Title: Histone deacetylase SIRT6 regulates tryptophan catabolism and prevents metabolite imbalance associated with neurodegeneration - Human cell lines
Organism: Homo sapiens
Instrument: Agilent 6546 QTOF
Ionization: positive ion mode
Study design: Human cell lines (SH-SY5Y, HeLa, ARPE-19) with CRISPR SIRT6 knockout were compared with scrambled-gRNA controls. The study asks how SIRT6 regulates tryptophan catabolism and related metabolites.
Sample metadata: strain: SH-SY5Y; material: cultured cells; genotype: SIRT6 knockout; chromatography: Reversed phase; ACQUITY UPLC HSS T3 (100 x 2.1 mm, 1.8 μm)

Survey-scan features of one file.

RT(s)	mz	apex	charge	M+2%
229	390.515	3.7e4	2	-
229	438.244	2.2e4	-	-
229	230.082	2.1e4	-	-
229	449.192	2.1e4	-	-
229	208.100	1.7e4	-	-
229	129.536	1.7e4	-	-
230	219.134	1.0e5	-	-
230	237.123	5.6e4	1	-
230	280.055	4.1e4	-	-
230	238.107	3.3e4	-	-
230	563.132	2.2e4	-	-
230	388.168	1.8e4	-	-
231	300.058	7.2e4	1	32
231	384.114	4.3e4	1	-
231	209.128	3.4e4	-	-
231	439.218	2.5e4	1	-
231	324.037	1.6e4	-	-
232	184.169	1.1e5	1	-
232	322.040	4.6e4	-	-
232	793.057	2.8e4	1	-
232	197.128	2.0e4	-	-
234	174.149	1.3e5	1	-
234	393.259	2.0e4	-	-
234	128.143	1.8e4	-	-
235	223.073	1.8e4	-	-
235	89.107	1.7e4	-	-
236	80.948	8.9e4	-	-
236	220.106	2.8e4	-	-
236	106.026	1.8e4	-	-
237	132.077	1.0e5	-	-
237	218.138	1.0e5	1	-
237	243.134	7.7e4	1	-
237	146.117	7.5e4	-	-
237	283.126	4.1e4	-	-
237	505.102	2.5e4	1	-
239	246.144	6.1e4	-	-
239	106.050	2.5e4	-	-
239	101.060	2.4e4	-	-
240	551.966	1.2e5	1	5
240	90.976	7.6e4	-	-
240	82.945	3.1e4	-	-
240	269.110	2.9e4	-	-
240	471.205	2.1e4	-	-
240	96.922	2.0e4	-	-
241	449.223	1.0e5	1	5
241	173.078	3.6e4	-	-
241	595.929	2.2e4	-	-
241	515.282	2.2e4	1	-
241	549.970	1.9e4	-	-
242	307.082	2.5e4	-	-
242	282.142	1.9e4	-	-
242	98.984	1.9e4	-	-
242	308.103	1.6e4	-	-
244	171.062	6.1e4	-	-
244	291.069	5.4e4	1	-
244	407.159	3.6e4	1	-
244	269.087	3.4e4	-	-
244	138.906	1.9e4	-	-
245	573.947	5.0e4	-	-
245	102.055	3.5e4	-	-
245	436.138	1.7e4	-	-
246	237.123	4.2e4	1	-
246	169.058	3.7e4	-	-
246	147.113	1.6e4	-	-
247	488.685	6.4e4	2	-
247	281.149	3.2e4	1	-
247	440.165	2.8e4	1	-
247	296.135	2.3e4	-	-
247	499.675	2.2e4	2	-
247	247.114	2.0e4	-	-
249	183.610	2.5e4	-	-
249	65.013	2.1e4	-	-
249	567.935	1.7e4	-	-
251	135.101	6.1e4	-	-
251	117.091	6.1e4	-	-
251	152.128	5.0e4	-	-
251	279.133	4.9e4	1	-
251	173.057	3.8e4	-	-
251	268.153	2.6e4	2	-
252	170.081	4.3e4	-	-
252	115.039	3.4e4	-	-
252	333.176	2.0e4	1	-
252	345.674	1.8e4	2	-
254	292.102	1.4e5	1	-
254	578.302	9.7e4	1	7
254	740.354	7.9e4	1	10
254	454.155	7.1e4	1	-
254	538.210	7.0e4	2	-
254	549.201	3.0e4	2	-
254	274.092	2.7e4	-	-
254	176.074	2.2e4	-	-
254	535.204	1.8e4	2	-
255	246.127	1.0e5	-	-
256	233.149	1.2e5	1	-
257	196.096	8.8e4	1	-
257	564.197	7.4e4	2	-
257	191.081	1.9e4	-	-
257	317.181	1.8e4	-	-
257	552.701	1.6e4	-	-
257	563.692	1.6e4	-	-
259	223.107	1.1e5	1	-
259	417.245	8.9e4	1	-
260	59.049	1.3e5	-	-
260	135.101	1.1e5	1	-
260	166.095	3.4e4	-	-
260	244.154	2.8e4	-	-
260	301.125	2.1e4	-	-
261	152.128	8.1e4	-	-
261	173.057	6.5e4	-	-
261	117.091	6.3e4	-	-
261	166.159	2.4e4	-	-
261	199.057	1.7e4	-	-
262	211.105	5.0e4	-	-
262	332.091	4.2e4	1	-
262	285.051	2.9e4	-	-
262	201.073	2.6e4	-	-
262	291.069	2.2e4	-	-
262	245.059	2.0e4	-	-
264	100.112	8.7e4	-	-
264	344.181	2.6e4	1	-
264	384.083	1.7e4	-	-
266	193.131	5.6e4	2	-
266	259.632	3.1e4	2	-
266	101.059	2.8e4	-	-
269	299.100	2.3e4	-	-
269	293.991	1.6e4	-	-
270	361.171	1.7e4	-	-
271	617.727	6.1e4	2	-
271	233.168	3.3e4	-	-
271	254.136	2.4e4	-	-
271	628.900	2.4e4	-	-
271	628.718	2.3e4	2	-
272	228.084	1.1e5	1	-
272	206.102	1.1e5	1	-
272	302.171	4.7e4	2	-
274	187.094	4.1e4	-	-
274	322.137	3.4e4	1	-
274	300.155	2.2e4	1	-
275	227.066	1.9e4	-	-
276	208.133	5.4e4	1	-
276	304.150	2.8e4	-	-
277	260.056	4.3e4	-	-
277	238.074	3.9e4	-	-
277	295.128	2.9e4	-	-
279	269.110	7.0e4	1	-
279	446.260	1.8e4	-	-
279	203.139	1.7e4	-	-
279	74.530	1.6e4	-	-
281	243.133	1.2e5	1	-
281	283.126	5.7e4	1	-
281	267.268	1.7e4	-	-
284	318.165	9.0e4	1	-
284	436.228	5.8e4	1	-
284	333.155	4.6e4	-	-
284	181.047	1.8e4	-	-
285	225.048	2.8e4	-	-
288	238.107	2.8e4	-	-
288	169.084	1.8e4	-	-
289	218.138	5.6e4	1	-
289	222.112	1.8e4	1	-
290	302.196	3.3e4	-	-
290	132.110	2.8e4	-	-
291	146.027	2.9e4	-	-
295	233.193	1.2e5	-	-
295	463.300	5.8e4	1	-
295	349.232	3.0e4	1	-
295	332.181	1.8e4	-	-
295	343.197	1.8e4	-	-
296	232.368	3.8e4	-	-
296	173.080	3.6e4	1	-
296	232.384	2.0e4	-	-
296	232.404	1.7e4	-	-
298	403.182	4.0e4	1	-
298	246.144	3.2e4	-	-
298	425.163	2.6e4	-	-
298	417.245	1.7e4	-	-
299	364.117	1.3e5	1	5
299	199.094	2.2e4	-	-
301	373.244	1.9e4	-	-
304	140.143	1.0e5	1	-
305	176.074	1.6e4	-	-
306	301.976	3.4e4	-	-
306	269.110	1.9e4	-	-
308	139.123	2.4e4	-	-
308	383.228	1.8e4	-	-
308	480.710	1.6e4	2	-
309	312.132	4.0e4	3	-
309	491.701	1.9e4	2	-
309	143.039	1.8e4	-	-
309	100.112	1.6e4	-	-
310	307.132	2.0e4	-	-
311	280.960	4.7e4	-	-
311	122.096	3.5e4	-	-
311	445.228	3.5e4	1	-
311	607.921	2.7e4	-	-
313	132.077	6.4e4	-	-
314	234.079	7.9e4	1	5
314	362.155	1.9e4	-	-
314	295.128	1.8e4	-	-
315	256.175	1.1e5	1	-
315	277.104	6.8e4	1	7
316	432.208	2.3e4	1	-
316	136.112	2.0e4	-	-
318	261.141	6.2e4	1	46
318	260.641	4.1e4	-	-
318	401.202	1.8e4	1	-
319	453.342	8.3e4	1	-
319	328.139	5.5e4	1	-
319	348.249	3.0e4	1	-
319	491.298	2.2e4	-	-
319	441.233	1.8e4	1	-
319	228.189	1.7e4	-	-
320	163.013	3.5e4	-	-
320	57.070	3.1e4	-	-
320	243.112	2.2e4	1	-
320	383.251	1.9e4	-	-
320	344.254	1.9e4	-	-
321	135.101	1.3e5	1	-
321	102.091	2.1e4	-	-
321	152.128	1.9e4	-	-
321	115.075	1.9e4	-	-
323	343.197	3.6e4	1	-
323	173.057	1.6e4	-	-
324	73.532	7.5e4	-	-
324	172.956	2.6e4	-	-
325	146.027	2.5e4	-	-
326	320.123	2.6e4	1	-
326	294.108	2.6e4	-	-
326	285.278	2.2e4	-	-
326	247.128	1.9e4	-	-
329	182.985	4.6e4	-	-
330	375.186	2.2e4	1	-
331	231.170	1.1e5	1	-
331	184.985	1.8e4	-	-
331	208.045	1.6e4	-	-
333	141.958	3.7e4	-	-
333	82.026	2.0e4	-	-
334	297.083	1.6e4	-	-
335	221.642	2.7e4	2	-
336	318.165	4.2e4	1	-
336	324.153	3.0e4	1	-
336	302.170	2.2e4	-	-
336	144.064	1.6e4	-	-
338	578.922	3.7e4	-	-
339	270.168	7.9e4	2	-
339	146.117	6.6e4	-	-
340	169.047	4.2e4	-	-
340	129.054	3.2e4	-	-
340	139.123	2.4e4	-	-
341	321.987	5.4e4	-	-
341	379.669	1.8e4	2	-
341	281.155	1.8e4	2	-
343	127.039	4.6e4	-	-
343	348.176	2.7e4	1	-
343	125.986	2.6e4	-	-
343	561.302	1.6e4	1	-
344	102.091	3.0e4	-	-
345	61.039	6.6e4	-	-
346	275.110	8.9e4	1	-
346	367.149	2.1e4	1	-
348	239.236	2.6e4	-	-
349	301.474	1.1e5	-	-
349	183.099	9.5e4	1	-
349	309.663	9.2e4	2	-
349	304.150	6.1e4	-	-
349	202.086	4.8e4	1	-
349	143.106	3.3e4	-	-
349	264.093	2.2e4	2	-
350	130.159	7.9e4	1	-
350	257.247	2.8e4	-	-
353	136.062	6.9e4	1	-
353	253.118	5.9e4	1	-
353	243.170	2.0e4	-	-
354	415.175	8.7e4	1	-
354	320.078	4.5e4	1	10
354	270.097	2.4e4	1	-
354	292.079	1.7e4	-	-
355	229.118	1.4e5	1	12
355	251.100	7.8e4	1	-
356	285.105	5.5e4	1	-
356	502.297	2.4e4	1	-
356	265.111	1.8e4	-	-
358	417.197	1.6e4	-	-
359	376.171	3.5e4	1	-
359	332.181	3.1e4	1	-
359	146.165	3.1e4	-	-
359	211.057	2.4e4	-	-
359	436.185	1.6e4	-	-
360	178.053	1.1e5	1	6
360	200.035	9.5e4	1	6
360	150.058	6.7e4	1	9
360	402.708	4.7e4	2	-
360	439.130	4.3e4	1	-
360	160.043	2.4e4	-	-
360	435.194	1.7e4	-	-
360	288.124	1.6e4	1	-
361	283.126	9.2e4	1	-
361	483.207	7.6e4	1	-
361	305.108	1.7e4	-	-
363	494.667	2.6e4	2	-
363	373.208	1.6e4	-	-
363	224.091	1.6e4	-	-
364	401.250	1.3e5	1	-
364	226.053	4.0e4	-	-
365	132.110	2.6e4	-	-
365	280.129	2.2e4	-	-
365	243.083	1.8e4	-	-
366	359.142	1.1e5	1	-
366	274.158	1.1e5	2	-
366	434.572	2.3e4	2	-
366	415.218	2.0e4	1	-
366	547.307	1.9e4	1	-
366	345.144	1.9e4	-	-
366	358.197	1.6e4	-	-
368	455.158	4.0e4	1	-
368	194.117	3.8e4	-	-
368	273.168	2.4e4	-	-
369	673.314	1.6e4	-	-
370	559.188	6.7e4	2	-
370	102.091	5.4e4	-	-
370	488.263	4.5e4	3	-
370	570.178	3.5e4	2	-
370	189.123	1.6e4	-	-
371	90.507	4.9e4	-	-
371	263.142	4.6e4	-	-
373	285.082	1.2e5	1	11
373	323.038	7.3e4	1	15
373	190.053	7.2e4	1	-
373	301.170	5.9e4	2	-
373	519.240	4.0e4	1	-
373	424.142	3.0e4	-	-
373	406.155	2.1e4	1	-
373	200.128	1.9e4	-	-
373	74.032	1.7e4	-	-
374	136.112	4.5e4	-	-
374	61.007	4.3e4	-	-
374	634.700	2.4e4	2	-
375	623.709	3.9e4	2	-
375	375.223	3.1e4	-	-
375	332.181	1.6e4	-	-
375	130.008	1.6e4	-	-
376	334.139	3.1e4	-	-
378	144.175	1.4e5	1	-
378	389.239	7.7e4	1	-
378	295.165	5.4e4	-	-
378	250.645	2.9e4	2	-
378	363.624	2.8e4	2	-
378	256.061	2.3e4	-	-
378	245.089	2.3e4	-	-
378	273.168	2.1e4	-	-
378	181.083	2.0e4	-	-
378	91.504	1.8e4	-	-
378	361.157	1.7e4	-	-
378	156.042	1.7e4	-	-
378	527.244	1.6e4	2	-
379	376.171	4.1e4	1	-
380	140.068	1.2e5	-	-
380	199.057	1.2e5	1	-
380	159.065	1.1e5	-	-
381	89.507	1.4e5	-	-
381	158.003	7.2e4	-	-
381	178.133	3.2e4	-	-
381	113.060	2.4e4	-	-
381	405.569	2.0e4	2	-
381	225.110	1.7e4	-	-
383	487.239	1.8e4	-	-
383	444.280	1.8e4	-	-
384	244.154	5.1e4	1	-
384	759.314	3.6e4	1	-
384	419.189	3.3e4	-	-
384	401.202	3.1e4	-	-
384	267.144	2.7e4	-	-
384	318.165	2.5e4	-	-
384	332.181	1.8e4	-	-
384	603.339	1.6e4	-	-
385	237.123	8.8e4	-	-
385	267.133	5.3e4	-	-
385	765.003	4.4e4	1	-
385	471.153	3.4e4	1	-
385	601.297	3.2e4	1	-
385	206.089	2.1e4	-	-
385	173.071	1.6e4	-	-
387	410.236	1.2e5	-	-
387	130.065	1.1e5	1	-
387	144.081	6.8e4	1	-
387	205.311	4.9e4	-	-
387	221.092	4.4e4	1	-
387	205.335	4.1e4	-	-
387	969.092	3.5e4	1	19
387	346.154	3.3e4	-	-
387	407.170	3.2e4	1	-
387	170.060	2.9e4	-	-
387	916.181	2.8e4	1	-
387	352.197	2.6e4	-	-
387	841.323	2.2e4	1	-
387	703.386	2.1e4	-	-
387	205.449	2.1e4	-	-
387	513.302	2.0e4	1	-
387	514.202	1.7e4	-	-
387	205.430	1.7e4	-	-
